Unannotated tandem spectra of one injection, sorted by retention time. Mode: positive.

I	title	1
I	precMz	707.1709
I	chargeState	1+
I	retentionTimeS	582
m/z & RA \\
707.167 & 1.000 \\
184.073 & 0.160 \\
91.058 & 0.049 \\
391.848 & 0.038 \\
146.086 & 0.034 \\
$$$$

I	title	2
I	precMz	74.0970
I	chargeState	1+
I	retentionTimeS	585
m/z & RA \\
74.097 & 1.000 \\
56.050 & 0.131 \\
57.034 & 0.014 \\
57.071 & 0.008 \\
58.066 & 0.007 \\
$$$$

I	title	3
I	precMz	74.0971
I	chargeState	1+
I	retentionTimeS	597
m/z & RA \\
74.097 & 1.000 \\
56.050 & 0.156 \\
57.034 & 0.016 \\
57.071 & 0.011 \\
$$$$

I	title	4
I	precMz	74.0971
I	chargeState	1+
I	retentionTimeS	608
m/z & RA \\
74.097 & 1.000 \\
56.050 & 0.191 \\
57.034 & 0.019 \\
58.066 & 0.007 \\
57.071 & 0.007 \\
$$$$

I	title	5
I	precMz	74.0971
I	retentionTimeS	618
m/z & RA \\
74.097 & 1.000 \\
56.050 & 0.173 \\
57.034 & 0.016 \\
58.066 & 0.008 \\
57.071 & 0.007 \\
59.074 & 0.006 \\
$$$$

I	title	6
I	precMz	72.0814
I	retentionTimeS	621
m/z & RA \\
72.081 & 1.000 \\
55.055 & 0.241 \\
57.058 & 0.098 \\
55.019 & 0.033 \\
56.050 & 0.017 \\
54.035 & 0.011 \\
70.066 & 0.010 \\
53.039 & 0.008 \\
$$$$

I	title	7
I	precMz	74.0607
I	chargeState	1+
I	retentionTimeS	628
m/z & RA \\
74.061 & 1.000 \\
56.050 & 0.244 \\
57.034 & 0.021 \\
57.071 & 0.011 \\
58.066 & 0.010 \\
57.054 & 0.006 \\
57.045 & 0.005 \\
$$$$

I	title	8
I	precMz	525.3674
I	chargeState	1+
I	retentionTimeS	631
m/z & RA \\
525.366 & 1.000 \\
466.329 & 0.410 \\
440.349 & 0.199 \\
207.879 & 0.045 \\
$$$$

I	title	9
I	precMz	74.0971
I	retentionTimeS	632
m/z & RA \\
74.097 & 1.000 \\
56.050 & 0.201 \\
57.034 & 0.020 \\
58.066 & 0.012 \\
59.074 & 0.008 \\
57.071 & 0.006 \\
$$$$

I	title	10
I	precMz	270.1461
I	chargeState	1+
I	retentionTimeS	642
m/z & RA \\
270.146 & 1.000 \\
229.235 & 0.179 \\
229.120 & 0.162 \\
149.082 & 0.141 \\
57.071 & 0.110 \\
97.102 & 0.105 \\
136.086 & 0.096 \\
147.067 & 0.094 \\
188.093 & 0.092 \\
122.072 & 0.091 \\
71.086 & 0.087 \\
110.071 & 0.083 \\
$$$$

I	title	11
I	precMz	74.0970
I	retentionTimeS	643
m/z & RA \\
74.097 & 1.000 \\
56.050 & 0.163 \\
57.034 & 0.015 \\
57.071 & 0.007 \\
58.066 & 0.005 \\
$$$$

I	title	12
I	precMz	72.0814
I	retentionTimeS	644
m/z & RA \\
72.081 & 1.000 \\
55.055 & 0.238 \\
57.058 & 0.089 \\
55.019 & 0.048 \\
56.050 & 0.016 \\
70.066 & 0.012 \\
53.039 & 0.010 \\
54.034 & 0.007 \\
$$$$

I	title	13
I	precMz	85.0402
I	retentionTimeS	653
m/z & RA \\
68.050 & 1.000 \\
85.040 & 0.908 \\
58.066 & 0.741 \\
57.045 & 0.093 \\
56.050 & 0.077 \\
$$$$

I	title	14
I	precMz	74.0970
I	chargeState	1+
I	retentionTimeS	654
m/z & RA \\
74.097 & 1.000 \\
56.050 & 0.158 \\
57.034 & 0.013 \\
58.066 & 0.006 \\
59.074 & 0.006 \\
57.071 & 0.006 \\
$$$$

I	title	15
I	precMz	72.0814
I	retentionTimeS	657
m/z & RA \\
72.081 & 1.000 \\
55.055 & 0.234 \\
57.058 & 0.099 \\
55.019 & 0.054 \\
56.050 & 0.019 \\
70.066 & 0.013 \\
54.035 & 0.012 \\
53.039 & 0.008 \\
$$$$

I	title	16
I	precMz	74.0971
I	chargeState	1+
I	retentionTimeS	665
m/z & RA \\
74.097 & 1.000 \\
56.050 & 0.139 \\
57.034 & 0.012 \\
58.066 & 0.008 \\
57.071 & 0.006 \\
59.074 & 0.005 \\
$$$$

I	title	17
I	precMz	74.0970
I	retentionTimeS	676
m/z & RA \\
74.097 & 1.000 \\
56.050 & 0.146 \\
57.034 & 0.011 \\
58.066 & 0.006 \\
$$$$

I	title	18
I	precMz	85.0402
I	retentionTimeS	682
m/z & RA \\
68.050 & 1.000 \\
85.040 & 0.936 \\
58.066 & 0.654 \\
57.045 & 0.087 \\
56.050 & 0.060 \\
$$$$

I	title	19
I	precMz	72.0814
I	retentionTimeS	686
m/z & RA \\
72.081 & 1.000 \\
55.055 & 0.241 \\
57.058 & 0.101 \\
55.019 & 0.064 \\
56.050 & 0.018 \\
70.066 & 0.015 \\
54.035 & 0.010 \\
53.039 & 0.008 \\
$$$$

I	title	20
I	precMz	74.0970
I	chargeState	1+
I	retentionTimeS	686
m/z & RA \\
74.097 & 1.000 \\
56.050 & 0.140 \\
57.034 & 0.013 \\
58.066 & 0.008 \\
$$$$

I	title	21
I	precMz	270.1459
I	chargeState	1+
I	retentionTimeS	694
m/z & RA \\
270.146 & 1.000 \\
253.118 & 0.131 \\
188.093 & 0.129 \\
229.120 & 0.125 \\
110.072 & 0.119 \\
229.235 & 0.112 \\
228.124 & 0.109 \\
147.067 & 0.106 \\
95.061 & 0.092 \\
57.071 & 0.088 \\
190.109 & 0.086 \\
146.071 & 0.084 \\
81.071 & 0.082 \\
107.061 & 0.078 \\
187.098 & 0.078 \\
60.045 & 0.078 \\
71.086 & 0.075 \\
134.071 & 0.074 \\
188.045 & 0.073 \\
175.097 & 0.071 \\
68.050 & 0.069 \\
79.067 & 0.063 \\
$$$$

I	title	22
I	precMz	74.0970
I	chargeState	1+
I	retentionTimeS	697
m/z & RA \\
74.097 & 1.000 \\
56.050 & 0.127 \\
57.034 & 0.011 \\
58.066 & 0.007 \\
59.074 & 0.006 \\
$$$$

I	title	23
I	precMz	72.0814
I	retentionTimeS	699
m/z & RA \\
72.081 & 1.000 \\
55.055 & 0.223 \\
57.058 & 0.097 \\
55.019 & 0.062 \\
56.050 & 0.015 \\
70.066 & 0.014 \\
54.035 & 0.011 \\
53.039 & 0.009 \\
$$$$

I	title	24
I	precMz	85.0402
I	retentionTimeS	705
m/z & RA \\
68.050 & 1.000 \\
85.040 & 0.910 \\
58.066 & 0.718 \\
56.050 & 0.076 \\
57.045 & 0.070 \\
$$$$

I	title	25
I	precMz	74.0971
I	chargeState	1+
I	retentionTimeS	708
m/z & RA \\
74.097 & 1.000 \\
56.050 & 0.130 \\
57.034 & 0.012 \\
58.066 & 0.008 \\
59.074 & 0.006 \\
$$$$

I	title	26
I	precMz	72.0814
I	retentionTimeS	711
m/z & RA \\
72.081 & 1.000 \\
55.055 & 0.245 \\
57.058 & 0.108 \\
55.019 & 0.067 \\
56.050 & 0.018 \\
70.066 & 0.015 \\
53.039 & 0.009 \\
54.035 & 0.009 \\
$$$$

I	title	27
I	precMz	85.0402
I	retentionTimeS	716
m/z & RA \\
68.050 & 1.000 \\
58.066 & 0.893 \\
85.040 & 0.719 \\
57.045 & 0.088 \\
56.050 & 0.081 \\
$$$$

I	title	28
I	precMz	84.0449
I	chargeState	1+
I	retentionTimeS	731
m/z & RA \\
84.045 & 1.000 \\
56.050 & 0.191 \\
69.902 & 0.013 \\
$$$$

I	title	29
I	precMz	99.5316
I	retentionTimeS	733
m/z & RA \\
72.045 & 1.000 \\
55.055 & 0.896 \\
83.025 & 0.785 \\
72.082 & 0.775 \\
82.066 & 0.745 \\
83.013 & 0.735 \\
57.045 & 0.721 \\
55.019 & 0.656 \\
58.066 & 0.483 \\
82.029 & 0.438 \\
79.077 & 0.419 \\
$$$$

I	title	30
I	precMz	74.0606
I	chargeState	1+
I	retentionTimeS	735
m/z & RA \\
74.061 & 1.000 \\
56.050 & 0.302 \\
57.034 & 0.077 \\
$$$$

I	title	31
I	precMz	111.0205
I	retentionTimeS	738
m/z & RA \\
88.005 & 1.000 \\
97.010 & 0.559 \\
78.999 & 0.050 \\
100.012 & 0.048 \\
106.015 & 0.047 \\
111.020 & 0.026 \\
56.965 & 0.022 \\
87.004 & 0.020 \\
57.936 & 0.018 \\
83.061 & 0.015 \\
62.959 & 0.011 \\
$$$$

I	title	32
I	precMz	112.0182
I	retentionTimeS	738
m/z & RA \\
89.002 & 1.000 \\
98.008 & 0.610 \\
70.959 & 0.085 \\
88.005 & 0.076 \\
112.018 & 0.059 \\
100.012 & 0.057 \\
79.997 & 0.045 \\
97.010 & 0.045 \\
70.942 & 0.031 \\
107.013 & 0.020 \\
77.013 & 0.018 \\
71.059 & 0.016 \\
88.969 & 0.016 \\
100.957 & 0.015 \\
101.011 & 0.012 \\
$$$$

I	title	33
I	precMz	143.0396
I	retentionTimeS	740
m/z & RA \\
120.024 & 1.000 \\
138.034 & 0.487 \\
97.008 & 0.361 \\
118.967 & 0.126 \\
78.997 & 0.118 \\
102.013 & 0.108 \\
60.987 & 0.069 \\
101.950 & 0.040 \\
69.034 & 0.039 \\
125.023 & 0.031 \\
60.958 & 0.025 \\
119.968 & 0.022 \\
71.004 & 0.016 \\
72.938 & 0.015 \\
55.055 & 0.014 \\
97.029 & 0.012 \\
119.960 & 0.011 \\
59.931 & 0.011 \\
72.081 & 0.010 \\
$$$$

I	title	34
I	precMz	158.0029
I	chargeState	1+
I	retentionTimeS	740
m/z & RA \\
125.003 & 1.000 \\
97.008 & 0.696 \\
106.992 & 0.678 \\
78.998 & 0.279 \\
130.008 & 0.168 \\
148.018 & 0.158 \\
120.024 & 0.091 \\
158.003 & 0.035 \\
112.112 & 0.032 \\
116.961 & 0.029 \\
75.936 & 0.025 \\
60.987 & 0.023 \\
134.972 & 0.022 \\
102.013 & 0.021 \\
55.935 & 0.019 \\
112.076 & 0.016 \\
115.965 & 0.013 \\
128.951 & 0.013 \\
74.938 & 0.013 \\
53.940 & 0.011 \\
93.947 & 0.010 \\
$$$$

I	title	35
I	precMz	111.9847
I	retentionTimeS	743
m/z & RA \\
89.002 & 1.000 \\
98.008 & 0.580 \\
70.958 & 0.151 \\
88.005 & 0.089 \\
97.010 & 0.067 \\
100.011 & 0.062 \\
70.942 & 0.060 \\
77.013 & 0.040 \\
79.997 & 0.038 \\
107.013 & 0.037 \\
88.969 & 0.035 \\
55.935 & 0.027 \\
70.066 & 0.025 \\
101.011 & 0.023 \\
84.081 & 0.020 \\
56.966 & 0.019 \\
100.957 & 0.012 \\
86.018 & 0.011 \\
59.931 & 0.010 \\
$$$$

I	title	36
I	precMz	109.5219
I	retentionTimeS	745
m/z & RA \\
87.004 & 1.000 \\
96.010 & 0.141 \\
77.999 & 0.133 \\
72.938 & 0.040 \\
86.007 & 0.032 \\
90.948 & 0.025 \\
$$$$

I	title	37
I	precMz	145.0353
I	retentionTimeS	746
m/z & RA \\
122.019 & 1.000 \\
121.966 & 0.883 \\
62.930 & 0.365 \\
103.956 & 0.123 \\
145.035 & 0.101 \\
97.008 & 0.090 \\
140.030 & 0.068 \\
78.998 & 0.068 \\
60.987 & 0.049 \\
104.009 & 0.041 \\
99.044 & 0.023 \\
131.962 & 0.013 \\
80.940 & 0.013 \\
99.004 & 0.012 \\
120.024 & 0.011 \\
$$$$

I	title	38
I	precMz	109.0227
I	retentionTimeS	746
m/z & RA \\
86.007 & 1.000 \\
77.002 & 0.139 \\
95.012 & 0.127 \\
98.014 & 0.112 \\
74.998 & 0.077 \\
70.942 & 0.052 \\
71.941 & 0.043 \\
67.055 & 0.029 \\
88.953 & 0.027 \\
89.009 & 0.024 \\
84.003 & 0.023 \\
109.023 & 0.023 \\
65.993 & 0.022 \\
$$$$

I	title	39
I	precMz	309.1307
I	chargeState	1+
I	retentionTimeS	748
m/z & RA \\
309.130 & 1.000 \\
257.877 & 0.165 \\
59.931 & 0.130 \\
285.871 & 0.092 \\
84.960 & 0.062 \\
201.886 & 0.051 \\
280.892 & 0.045 \\
199.871 & 0.034 \\
115.865 & 0.030 \\
219.897 & 0.027 \\
184.884 & 0.025 \\
90.948 & 0.014 \\
71.086 & 0.014 \\
113.964 & 0.013 \\
72.937 & 0.012 \\
294.851 & 0.011 \\
102.971 & 0.011 \\
239.866 & 0.010 \\
245.876 & 0.009 \\
57.935 & 0.009 \\
252.886 & 0.008 \\
55.935 & 0.007 \\
$$$$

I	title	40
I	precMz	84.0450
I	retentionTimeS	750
m/z & RA \\
84.045 & 1.000 \\
56.050 & 0.201 \\
$$$$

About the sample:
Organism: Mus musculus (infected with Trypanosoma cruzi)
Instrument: Q Exactive
Treatment: carnitine
Material: blood plasma
Extract: methanol (100%)
Latitude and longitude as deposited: 35.19 N, 97.44 W
Method: polar C18, positive mode, Q Exactive
Health: acute Chagas disease
Title: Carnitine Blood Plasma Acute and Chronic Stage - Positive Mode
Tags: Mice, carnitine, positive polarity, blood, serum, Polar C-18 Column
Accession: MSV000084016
